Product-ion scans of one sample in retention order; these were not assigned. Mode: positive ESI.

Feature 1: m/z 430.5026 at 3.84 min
126.0844/52
128.9908/33
131.9281/9
140.9587/18
145.0212/17
157.1780/14
162.0529/16
169.0807/23
177.9905/89
178.9281/25
192.9905/49
193.8344/33
203.8957/11
208.0837/12
223.0217/25
249.0842/32
266.1152/28
272.2389/13
283.0546/15
285.0842/28
309.7095/30
321.9912/34
355.9275/10
386.1469/18
403.7423/56
412.1615/87
413.0537/52
428.1168/100

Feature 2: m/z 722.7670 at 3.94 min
396.0997/3
414.1598/40
414.9478/3
415.1507/8
416.0486/3
576.2981/100
576.5908/4
577.3080/33
578.2910/8
685.2819/3
692.1298/2
702.2410/2
704.4453/5
705.1207/3

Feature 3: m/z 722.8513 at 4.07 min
396.0154/6
397.2355/3
414.1593/47
415.1880/7
415.3351/2
494.8156/3
576.2671/100
576.5137/5
577.2378/31
578.2920/11
703.8340/2
704.2919/4
720.3918/3

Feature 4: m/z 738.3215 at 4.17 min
287.8969/7
340.1029/6
394.3654/5
410.2965/5
428.1362/8
430.1675/24
431.0947/20
440.1158/4
590.1904/14
590.3777/4
591.2744/6
592.2626/100
592.4622/7
593.2866/38
594.3152/6
661.0846/10
690.1585/7
690.7717/5
698.8653/7
700.3658/7
703.0912/5
718.3336/18
718.5368/4
719.3462/15
720.3660/61
721.4072/29
736.3316/14
736.5506/6

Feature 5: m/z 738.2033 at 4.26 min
310.8654/5
319.0532/11
394.2517/6
411.0217/6
428.0500/23
428.2244/6
429.0229/7
486.8968/6
535.1493/4
556.3029/6
589.3650/5
590.2446/19
590.4355/5
591.1772/6
592.2654/17
593.2400/12
600.7719/8
641.9596/5
655.2756/8
692.1801/7
701.1219/6
718.3677/100
719.3014/48
719.5189/14
720.3945/66
721.4490/27
736.2163/15
736.3940/6

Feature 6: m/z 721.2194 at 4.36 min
394.0677/7
412.1252/46
413.1522/8
414.0984/6
558.2675/4
574.2924/100
575.2792/42
576.3195/16
577.3366/3
704.3777/56
704.7014/2
705.3586/4

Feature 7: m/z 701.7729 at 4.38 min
344.0097/28
362.1318/36
363.0341/11
380.0569/10
457.0283/22
457.2528/19
458.0415/14
458.1872/7
460.1277/8
475.1273/51
476.2815/16
493.2026/16
494.1248/6
564.5221/11
570.1965/16
571.3903/11
587.3091/7
588.3360/75
589.1986/24
607.0977/7
639.0452/7
651.1469/9
659.3263/9
683.4373/100
684.3884/46
684.6067/17
685.3413/17
699.5208/8

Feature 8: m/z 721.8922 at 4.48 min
394.2544/2
396.1626/3
412.1297/10
414.1685/7
558.2653/3
574.2919/15
575.3401/6
576.2787/19
577.2750/6
704.3956/100
704.6227/13
705.3846/42
720.3895/14

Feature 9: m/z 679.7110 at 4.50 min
210.0216/16
341.9905/19
354.0525/13
435.1152/10
440.0302/25
475.2113/20
533.1158/16
548.4418/88
549.2723/43
565.1784/14
566.2406/19
567.2424/9
590.3627/11
591.2362/23
599.2731/27
599.9294/16
604.0844/15
615.3968/12
617.2054/83
624.1797/17
631.0534/12
654.9908/19
660.0860/27
661.5080/100
661.7956/10
662.4657/29
663.4591/12
666.1788/11

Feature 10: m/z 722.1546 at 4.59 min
317.0539/4
405.8964/4
412.0814/20
413.2318/3
414.2326/11
466.9989/2
485.3034/3
542.5231/4
555.9906/2
558.2716/3
574.2811/46
575.2605/17
576.2531/13
576.4337/3
577.2340/6
649.3969/2
658.2096/3
684.1929/3
692.3331/3
693.4188/2
702.4001/5
702.6087/2
704.4154/100
705.3353/27
705.5148/5
705.7126/3
706.2785/4
720.4139/38

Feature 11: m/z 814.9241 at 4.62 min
361.9266/10
380.0486/15
381.1779/12
457.1210/34
473.0849/16
475.1945/22
493.1643/21
503.1464/11
570.2094/26
588.2407/37
588.4721/24
589.4403/16
590.3416/10
602.8660/16
606.3164/14
683.2972/13
684.3332/13
701.5110/69
702.4240/12
718.4286/11
722.2253/13
749.2092/12
782.9595/22
786.5530/19
795.6285/18
796.5873/100
797.5349/32
812.3969/12

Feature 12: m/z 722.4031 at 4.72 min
381.1358/2
394.1442/7
395.2346/2
412.1977/40
413.1426/14
414.1721/5
574.3164/70
574.5789/5
575.2831/36
575.4875/4
576.2998/23
577.3566/4
692.3539/2
704.4286/2
720.3988/100
720.5944/16

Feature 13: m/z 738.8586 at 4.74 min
396.1263/3
412.1968/4
414.0744/3
428.1648/3
429.1576/3
430.1419/49
431.1759/5
432.1488/10
432.3398/2
576.2775/3
590.3259/7
591.2904/3
592.2966/100
593.2738/29
594.3140/42
718.3721/16
719.3735/5
720.3395/25
720.5352/5
721.3570/9
721.5596/4
722.4333/5
736.3801/20

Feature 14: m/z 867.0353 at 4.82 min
394.0652/3
412.1048/35
413.1851/6
414.1805/3
574.3464/4
575.3839/3
720.3998/100
720.6926/3
721.3766/41
722.3747/25
722.6573/2

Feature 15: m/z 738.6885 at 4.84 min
369.0651/9
384.1327/9
396.0916/18
397.1770/8
412.1279/46
413.1420/8
414.1695/27
428.1060/18
430.1218/54
431.0979/12
432.1753/21
500.2077/9
559.3634/9
576.2709/21
577.2867/10
590.2849/11
591.3971/14
592.3124/100
593.3255/26
594.3312/95
708.3611/28
709.3545/14
718.3887/41
719.3552/25
720.3699/88
721.3470/37
722.3932/21
736.3813/81

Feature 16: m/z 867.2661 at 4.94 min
378.1271/2
396.1478/2
414.1778/24
415.2029/5
576.2865/8
577.3446/3
720.4949/10
721.5782/5
722.4347/100
722.6212/10
723.3698/34
850.5144/17
851.4699/5

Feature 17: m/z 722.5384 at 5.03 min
378.1049/9
396.1358/5
398.1682/2
412.1228/4
414.1576/40
415.1576/9
416.1086/3
574.2765/5
575.2644/4
576.2903/100
577.2787/32
578.2773/6
704.4039/12
705.3416/4
720.3986/16

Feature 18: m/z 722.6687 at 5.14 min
378.2291/6
380.1403/4
394.1734/7
395.1983/4
396.1371/6
398.1403/3
412.1746/12
413.0547/3
414.1657/44
415.1766/12
416.1308/4
560.3169/3
574.3203/14
575.2877/12
576.2988/100
577.2749/22
577.4856/3
578.3514/14
702.3535/3
704.4235/32
705.3784/14
706.4756/3
720.3887/42

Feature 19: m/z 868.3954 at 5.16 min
380.2370/2
396.1097/4
398.1889/9
399.1460/3
560.2984/33
560.4549/3
561.3115/9
704.4317/5
706.4508/100
706.6082/9
707.4450/49
708.4423/7
720.4221/10
721.3725/6
722.4321/13
723.3895/4
850.4543/11
850.6384/2
851.5425/8
866.4782/21

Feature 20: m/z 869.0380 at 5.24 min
380.1397/6
398.1884/74
399.1579/22
400.1653/2
560.3782/4
561.2529/3
706.4495/100
706.7637/4
707.4165/37
708.4636/10
722.4356/97
723.3894/42
723.6101/2
724.4229/11

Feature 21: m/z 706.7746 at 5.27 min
366.1697/4
380.1848/6
381.2243/2
398.1876/35
399.2130/9
560.3135/100
561.2708/38
562.2417/5

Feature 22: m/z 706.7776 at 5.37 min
366.1136/3
380.1604/6
398.1494/33
399.1380/8
558.2911/4
560.3297/100
561.3239/41
562.3253/6
704.4343/9

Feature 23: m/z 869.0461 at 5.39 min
366.1090/3
380.2076/4
381.1438/4
398.1805/23
399.1292/5
560.3126/6
706.4373/100
707.4060/39
708.4343/11
722.4150/100
722.5959/8
723.3686/45
723.6100/3
724.4530/13

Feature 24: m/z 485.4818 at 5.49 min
159.0092/16
201.0237/13
203.0789/14
229.0046/16
231.0558/16
246.9762/20
248.9713/16
267.0850/11
281.0756/30
295.0195/14
323.0870/29
333.0176/10
335.0208/10
341.0100/23
351.0761/30
353.0414/16
369.0668/44
379.0499/54
380.0411/19
397.0707/30
398.0876/16
411.0144/12
425.0776/46
431.1164/20
449.0903/89
450.0834/20
467.1581/100
468.0917/20

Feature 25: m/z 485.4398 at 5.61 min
161.0988/5
200.9930/6
231.0822/8
247.0290/9
249.0490/5
262.8358/5
280.9941/6
295.0863/4
323.0591/19
325.0493/6
341.0434/4
351.0051/7
353.0746/9
357.0284/5
363.0049/4
369.0718/16
375.0480/6
379.0909/14
393.0205/6
397.1126/7
411.0908/5
431.0799/18
432.1103/5
437.1331/4
449.1199/62
450.1253/21
467.0988/100
468.1553/22

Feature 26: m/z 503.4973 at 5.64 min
189.0642/5
201.0822/7
216.9833/12
227.0560/5
228.9936/6
230.9734/5
246.9820/17
281.0964/5
293.0413/7
305.0437/13
311.0578/5
323.0009/13
335.1063/5
341.0693/14
351.0215/10
369.0433/19
370.0853/8
431.1356/19
437.1041/6
449.0800/28
450.0994/9
456.0077/5
467.1169/66
468.1360/23
483.1900/16
484.0481/10
485.1373/100
486.0959/21

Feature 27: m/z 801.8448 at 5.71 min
284.9654/6
285.9707/2
312.9635/46
313.9534/7
315.0486/3
328.9442/4
330.9877/18
765.4382/2
782.3121/2
783.4243/100
784.4406/52
785.4431/16

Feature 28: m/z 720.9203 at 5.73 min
305.1147/5
331.0148/6
394.0845/8
412.1683/50
413.1070/11
422.4280/5
487.0484/5
507.1110/6
525.1731/11
560.2452/5
574.3252/100
575.2983/34
576.3182/28
668.2385/50
669.3456/17
670.3736/5
672.2808/5
683.2639/9
684.2070/4
685.1022/5
686.2946/66
687.2820/20
688.1803/10
688.5250/5
700.2698/18
701.3004/11
702.2977/7
704.3856/10

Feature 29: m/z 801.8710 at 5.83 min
284.9905/5
312.9534/83
313.9661/5
328.8802/7
330.9821/14
331.1116/6
331.9199/7
479.3344/5
511.1586/10
583.1488/6
588.3078/6
665.9593/7
666.1886/6
702.2491/8
734.2714/5
741.0538/6
765.2285/8
771.4007/100
771.5282/18
772.4450/63
781.1265/11
781.3832/16
782.3527/12
783.4144/71
783.5599/15
784.4238/61
785.3550/15
785.6531/10

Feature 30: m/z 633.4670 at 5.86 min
415.0808/4
433.1175/5
469.1526/4
470.1913/5
500.1581/4
502.1861/6
504.1452/14
505.1615/4
532.2035/5
543.2429/10
557.2101/4
559.1616/3
561.1825/4
569.2796/5
571.2242/6
587.2009/17
588.2400/8
589.2838/44
590.2131/8
597.2392/13
603.2615/11
604.2943/5
605.3438/19
606.1845/4
613.2568/7
614.3148/5
615.2578/100
616.2769/27

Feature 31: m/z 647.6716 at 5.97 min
387.1282/3
405.0442/2
462.1670/3
472.1140/3
500.2159/9
501.2157/3
506.1938/4
541.3025/3
557.2621/25
558.2653/9
559.2728/2
575.3113/10
583.2546/3
585.2637/17
586.3029/4
601.2802/17
602.3074/5
603.2805/100
604.2728/34
605.2743/6
611.2587/7
612.3000/3
619.2620/15
619.4409/5
620.3274/6
629.3043/81
630.3093/24
631.3152/6

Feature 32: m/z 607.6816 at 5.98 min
393.0565/5
476.1074/13
477.1453/4
562.3041/2
571.2176/4
589.2787/100
590.2365/23

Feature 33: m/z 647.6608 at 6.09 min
472.1464/3
500.2002/8
501.2779/3
506.2111/5
516.2578/3
528.1821/3
534.2608/2
557.2275/26
558.2855/7
559.3075/3
575.3137/11
576.2609/3
583.3013/5
584.3064/2
585.2612/23
586.2413/7
601.3394/19
602.3033/5
603.2522/100
604.2935/30
605.2417/4
611.3558/7
612.3272/4
619.3356/18
620.3312/3
629.2720/92
630.2631/32
631.2606/4

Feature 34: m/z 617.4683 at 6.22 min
355.0506/7
357.1603/7
416.1736/7
435.1573/24
436.1061/7
453.1602/87
454.1687/28
458.0949/6
471.1666/100
472.2131/26
476.1467/37
477.1405/11
486.1133/10
500.1557/13
504.1650/8
518.3259/9
561.2565/6
571.2576/40
572.2028/8
573.2905/9
579.2323/28
580.2628/12
589.2906/71
590.2648/18
597.2593/70
598.2286/31
599.2675/58
600.2708/22

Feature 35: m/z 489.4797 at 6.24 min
187.0721/2
251.0185/11
252.0124/2
309.1487/2
323.0294/2
326.9131/2
327.1381/5
339.1658/2
355.1013/7
356.0688/2
357.1205/8
367.0895/4
379.0700/6
397.0794/2
435.1069/15
436.1304/5
453.1648/100
454.1510/35
471.1530/28
472.1608/6

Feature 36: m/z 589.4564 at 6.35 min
181.0596/16
197.0036/3
209.0505/24
209.9572/3
267.9839/13
293.7006/3
294.0149/8
322.0389/100
323.0123/13
364.9807/3
381.0800/17
382.0441/6
393.0197/63
393.9944/7
476.1130/5
571.2085/4

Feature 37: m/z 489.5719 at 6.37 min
223.0984/4
251.0178/12
273.0305/3
309.0700/4
311.3350/5
314.1473/4
327.0934/7
339.0391/5
355.0768/9
357.0476/5
373.1481/7
379.1140/5
397.1020/4
398.0427/4
399.0746/4
407.1687/4
435.1346/30
436.0677/9
445.0355/8
447.1156/3
451.1969/4
453.1330/100
454.0759/28
455.0951/7
469.1194/29
470.1290/6
471.1433/63
472.1168/10

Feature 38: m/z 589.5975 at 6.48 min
181.0477/11
182.0763/2
209.0226/20
268.0029/14
293.1061/4
293.9347/7
320.9772/3
321.3242/4
322.0186/100
322.9670/15
381.0790/21
382.0958/4
393.0478/64
394.0696/7
476.1058/4
571.1856/3

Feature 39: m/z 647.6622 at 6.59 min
387.0353/2
472.1348/2
473.0886/3
500.1970/7
501.2881/4
506.1611/5
516.1675/4
557.2889/27
558.2625/7
559.2627/3
575.2681/10
576.2509/2
583.2393/3
585.2742/16
586.2751/4
601.3237/16
602.3838/7
603.3196/100
604.2687/32
605.3206/9
611.3223/7
612.2429/3
619.3409/20
620.3442/6
629.2928/74
630.2917/26
631.2999/4

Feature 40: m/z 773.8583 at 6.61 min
561.1643/2
602.2687/3
630.4437/3
631.4295/2
632.4013/3
644.3039/3
646.3874/6
647.3892/3
674.3752/7
675.3965/3
683.4285/2
700.4201/2
701.4163/27
702.3740/13
703.5033/2
711.3887/11
712.4719/3
727.5315/4
729.4105/100
730.3608/39
731.3969/10
745.4486/67
746.4152/24
747.4255/5
755.3915/35
756.3486/9
756.5014/2
757.3403/3

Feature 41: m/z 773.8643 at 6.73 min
448.0784/2
602.2277/3
603.4248/2
630.3305/4
632.2974/4
644.3421/5
646.3751/6
647.2783/3
674.3715/5
683.4180/3
701.4125/22
702.3853/12
703.4169/4
711.3879/13
712.3483/4
727.4108/3
728.4420/3
729.3806/100
730.3479/41
731.4161/8
745.4291/54
746.4503/20
747.4218/4
755.4190/26
756.4144/13
757.3445/3

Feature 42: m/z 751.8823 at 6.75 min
325.0437/5
355.0585/5
379.0553/5
409.1694/4
438.0686/21
438.9966/5
454.1198/12
455.1316/5
468.0434/4
510.1112/4
537.1843/58
538.1876/8
539.1217/4
555.1835/16
591.3125/3
609.3262/4
634.2236/7
635.3188/5
652.3250/13
653.3145/4
705.3876/3
707.4388/4
715.3627/5
723.4308/11
731.3719/3
732.3862/5
733.3876/100
734.3618/31

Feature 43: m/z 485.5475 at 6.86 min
175.0108/2
203.0846/3
231.0153/3
247.0308/2
323.0938/9
324.0519/2
341.0753/2
351.0486/12
352.0827/3
365.0982/3
369.0584/7
375.0966/4
379.0939/20
380.1159/5
397.1051/52
398.0982/15
431.1024/20
432.1409/4
449.1252/43
450.1230/13
467.1518/100
468.1226/33

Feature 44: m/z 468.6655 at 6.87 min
201.0180/2
203.0355/3
211.0631/3
228.9997/3
241.0292/2
248.9824/2
262.9796/3
323.1094/9
324.0719/3
340.9538/4
351.1140/6
352.0872/2
353.0591/7
355.0673/5
365.0809/5
375.1147/2
379.1115/45
380.0975/16
381.0714/4
397.1050/21
398.0709/4
407.1604/3
431.0984/13
432.1076/3
433.0989/11
449.1160/100
450.1314/31
451.1026/17

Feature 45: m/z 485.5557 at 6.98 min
203.0790/3
228.9827/3
231.0089/3
247.0340/4
253.0546/3
323.0400/9
324.0482/2
335.0941/3
341.0957/3
351.0737/14
352.0392/3
361.0758/3
365.1188/3
369.1078/11
375.0871/2
379.0936/18
380.1214/5
381.0594/2
397.1084/50
398.0825/16
431.1490/19
432.0719/11
449.0930/36
450.1165/11
465.2135/3
467.1492/100
468.1201/36

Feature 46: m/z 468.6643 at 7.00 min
200.9860/5
203.0428/8
228.9989/8
231.0016/19
252.9908/6
307.0984/10
322.9731/8
325.0203/22
335.1014/10
351.0839/6
353.1078/28
355.0650/16
363.1382/7
365.0593/6
371.1363/8
377.0771/10
379.1191/34
380.1093/13
395.0659/21
397.0658/21
398.0775/6
407.1343/6
431.1009/14
432.1068/6
433.0973/44
449.1016/100
450.1211/31
451.1125/78

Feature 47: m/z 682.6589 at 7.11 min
340.0709/7
439.1167/35
440.0928/10
510.1856/32
511.1945/10
581.3021/4
595.2551/100
596.1685/27

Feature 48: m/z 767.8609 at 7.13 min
595.3206/12
596.2831/3
694.3858/100
695.2347/32

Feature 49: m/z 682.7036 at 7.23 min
340.0552/4
439.0969/25
440.0898/8
510.1774/22
511.2005/5
595.2287/100
596.1759/29

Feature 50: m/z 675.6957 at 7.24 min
443.0374/4
519.1963/2
528.2445/5
529.2201/4
534.2571/5
544.2297/3
569.3517/2
585.2778/28
586.3883/8
603.3411/8
604.3235/5
611.2750/4
612.2767/2
613.2862/14
614.2817/4
629.3876/16
630.3467/7
631.2948/100
632.3214/38
633.3832/7
639.3395/10
640.3268/3
647.3931/11
648.3426/8
656.3077/3
657.3334/79
658.3202/30
659.3759/7

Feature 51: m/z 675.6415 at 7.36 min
415.1016/6
416.1417/3
528.2809/8
529.2200/3
534.2391/7
562.2869/4
569.2941/4
585.3010/25
586.3390/11
587.3455/4
603.3091/10
604.3531/4
611.3063/6
612.3314/3
613.3336/17
614.2906/4
629.3465/19
630.3577/7
631.2999/100
632.3144/34
633.3685/8
639.2969/11
647.3624/18
648.3624/4
655.3091/4
657.3427/71
658.3072/25
659.3329/7

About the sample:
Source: Fungi
Instrument: amaZon X
Preparation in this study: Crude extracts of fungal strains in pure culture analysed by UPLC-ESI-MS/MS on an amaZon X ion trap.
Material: crude extract of pure fungal culture
Method: UPLC-ESI-MS/MS, amaZon X
Setting: root endosphere isolate
Study: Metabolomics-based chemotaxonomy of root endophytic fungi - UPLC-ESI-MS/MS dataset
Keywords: Endophytes, Fungi
